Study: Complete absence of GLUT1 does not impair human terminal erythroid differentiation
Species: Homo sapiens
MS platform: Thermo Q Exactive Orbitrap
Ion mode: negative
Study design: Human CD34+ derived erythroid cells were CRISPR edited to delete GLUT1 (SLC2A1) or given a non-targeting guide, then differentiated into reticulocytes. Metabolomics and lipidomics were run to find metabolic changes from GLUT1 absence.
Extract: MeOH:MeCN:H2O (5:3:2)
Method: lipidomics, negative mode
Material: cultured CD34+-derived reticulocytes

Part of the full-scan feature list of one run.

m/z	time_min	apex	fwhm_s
246.8947	1.76	9.6e3	2
211.0973	1.76	9.4e3	4
261.1499	1.77	3.7e4	2
589.1241	1.77	1.5e4	3
289.0870	1.77	1.4e4	6
479.3017	1.77	1.1e4	2
357.1743	1.77	1.1e4	4
162.0186	1.77	9.9e3	7
132.9222	1.77	8.6e3	5
445.1997	1.78	4.4e4	2
669.4013	1.78	2.9e4	2
448.1743	1.78	2.3e4	2
321.2073	1.78	2.0e4	2
249.1494	1.78	1.3e4	7
315.2541	1.79	8.3e4	3
827.5477	1.79	1.9e4	7
399.2752	1.79	1.8e4	9
144.1100	1.79	1.8e4	52
355.1951	1.79	1.1e4	2
516.2733	1.79	1.1e4	2
505.9883	1.79	1.0e4	5
309.1532	1.80	1.0e5	7
313.2386	1.80	4.3e4	10
407.2441	1.80	1.4e4	2
209.1542	1.80	1.1e4	14
255.2188	1.80	9.1e3	5
307.1587	1.80	3.8e4	2
569.3490	1.80	2.1e4	2
308.1619	1.80	1.4e4	3
535.3067	1.81	9.4e4	2
348.2755	1.81	1.9e4	9
225.1605	1.81	1.1e4	2
393.9626	1.81	9.9e3	2
263.1653	1.81	8.7e3	4
581.3485	1.82	1.4e4	2
237.9500	1.82	1.2e4	11
200.1286	1.82	1.1e4	2
243.1964	1.82	4.2e4	4
775.3700	1.82	2.2e4	2
243.1349	1.82	8.2e3	7
350.1255	1.83	1.4e5	2
489.2496	1.83	7.9e4	6
483.2754	1.83	6.6e4	2
347.1509	1.83	6.5e4	2
541.3384	1.83	4.4e4	2
241.2396	1.83	3.4e4	2
183.1746	1.83	3.0e4	2
279.1964	1.83	2.6e4	2
877.1404	1.83	1.4e4	2
145.0495	1.83	1.2e4	6
214.1081	1.83	9.9e3	7
461.1158	1.83	9.4e3	3
437.2544	1.84	7.1e4	2
299.0266	1.84	2.7e4	5
251.1651	1.84	1.4e4	7
237.9727	1.84	1.2e4	10
497.3117	1.84	4.0e4	2
826.5445	1.84	3.4e4	7
208.0973	1.84	2.2e4	6
567.2602	1.84	1.9e4	2
201.0763	1.84	1.3e4	2
293.1395	1.84	1.1e4	3
227.1398	1.84	1.0e4	9
173.0447	1.84	8.3e3	3
271.9406	1.85	2.2e4	53
355.2492	1.85	2.0e4	5
490.2530	1.85	1.9e4	5
516.2729	1.85	1.7e4	3
355.1948	1.85	1.1e4	2
182.9496	1.85	1.0e4	8
382.1306	1.87	9.1e4	3
183.0106	1.87	5.3e4	3
179.7465	1.87	4.8e4	3
267.1967	1.87	3.4e4	18
377.2332	1.87	3.0e4	3
968.1937	1.87	2.4e4	7
428.8736	1.87	1.8e4	4
284.1616	1.87	1.3e4	21
245.1504	1.87	1.3e4	5
223.1085	1.87	1.2e4	3
207.8780	1.87	1.0e4	5
359.0146	1.87	8.3e3	3
379.1561	1.88	8.3e4	3
350.2102	1.88	4.5e4	13
495.2157	1.88	2.4e4	4
397.0783	1.88	2.2e4	2
585.2868	1.88	1.9e4	3
218.9987	1.88	1.4e4	25
430.8705	1.88	1.3e4	3
922.5655	1.88	1.3e4	3
382.3077	1.88	1.3e4	4
172.8295	1.88	1.1e4	3
182.1178	1.88	1.1e4	6
273.2342	1.88	8.9e3	3
270.2156	1.88	1.2e5	17
445.2595	1.88	3.4e4	3
239.1650	1.88	1.5e4	28
231.1429	1.88	1.4e4	24
171.0767	1.88	1.3e4	13
179.8594	1.88	1.2e4	7
273.1348	1.88	1.2e4	12
894.1569	1.88	1.2e4	21
214.1526	1.88	1.0e4	5
160.0969	1.88	9.8e3	3
209.1178	1.88	8.2e3	4
431.2436	1.90	4.0e4	2
501.1344	1.90	3.7e4	2
564.1301	1.90	1.3e4	2
211.0973	1.90	1.0e4	7
291.1966	1.90	2.9e4	2
235.1702	1.90	2.8e4	2
399.2178	1.90	1.3e4	2
231.9434	1.91	1.2e4	5
220.1463	1.91	8.6e3	5
537.3225	1.92	1.3e5	2
244.1553	1.92	1.4e4	11
224.1289	1.92	1.2e4	11
173.0922	1.92	9.7e3	5
237.1242	1.92	9.6e3	4
835.4280	1.93	1.8e4	3
178.0866	1.93	8.7e3	3
314.0778	1.93	6.8e4	3
315.0751	1.93	5.2e4	3
257.2122	1.93	4.5e4	7
298.0464	1.93	3.8e4	3
299.0440	1.93	3.6e4	3
255.1602	1.93	1.1e4	6
323.1687	1.94	1.3e5	6
367.2128	1.94	2.8e4	2
413.2907	1.94	1.2e4	7
206.0929	1.94	1.0e4	4
348.2214	1.95	1.8e4	2
242.1395	1.95	1.3e4	5
137.0345	1.95	1.1e4	13
243.1349	1.95	9.1e3	3
293.2124	1.96	5.9e4	2
394.1517	1.96	3.7e4	2
754.4518	1.96	1.6e4	3
213.1128	1.96	1.5e4	41
183.0656	1.96	8.5e3	6
543.2965	1.96	3.7e4	2
451.2701	1.96	3.5e4	2
408.3122	1.96	1.5e4	2
346.2597	1.96	1.4e4	2
257.1395	1.96	1.2e4	23
250.1560	1.96	1.1e4	3
237.9779	1.96	1.0e4	5
291.1604	1.97	1.2e5	2
327.2542	1.97	3.3e4	5
275.1693	1.97	2.8e4	4
519.2962	1.98	1.0e5	4
247.1701	1.98	8.6e4	2
197.1540	1.98	4.2e4	27
913.4263	1.98	2.0e4	2
1109.6257	1.98	1.5e4	2
506.3485	1.99	5.6e4	2
492.2196	1.99	4.0e4	5
249.1493	1.99	2.1e4	5
501.6652	1.99	1.9e4	7
191.0819	1.99	1.2e4	13
701.3332	2.00	1.1e5	3
321.2199	2.00	1.0e5	2
493.3315	2.00	4.4e4	2
319.2279	2.00	4.0e4	7
182.9206	2.00	3.2e4	73
448.1739	2.00	2.7e4	2
543.2154	2.00	1.6e4	3
1176.1797	2.00	1.6e4	34
199.9012	2.00	1.4e4	15
369.2647	2.00	1.3e4	9
595.1211	2.00	1.1e4	27
162.0608	2.01	1.4e5	3
393.2647	2.01	1.3e5	3
411.0941	2.01	5.0e4	3
409.1453	2.01	4.0e4	2
477.2138	2.01	3.6e4	4
977.5478	2.01	2.1e4	2
157.0497	2.01	1.3e4	17
284.1616	2.01	1.3e4	11
1178.1778	2.01	1.2e4	18
240.8706	2.01	1.0e4	6
183.0110	2.02	1.1e5	3
219.8748	2.02	8.4e4	23
180.9227	2.02	4.8e4	86
228.9789	2.02	4.0e4	67
211.9461	2.02	2.8e4	25
245.9029	2.02	2.2e4	4
281.2124	2.02	1.9e4	17
1115.2135	2.02	1.7e4	6
197.0813	2.02	1.5e4	17
1158.1694	2.02	1.4e4	26
247.8988	2.02	1.1e4	6
211.9288	2.02	1.1e4	17
573.3313	2.02	1.5e5	2
619.2893	2.02	1.1e5	4
617.3573	2.02	8.8e4	2
507.3117	2.02	8.0e4	3
605.3340	2.02	5.9e4	2
325.0784	2.02	3.5e4	3
170.8323	2.02	3.1e4	40
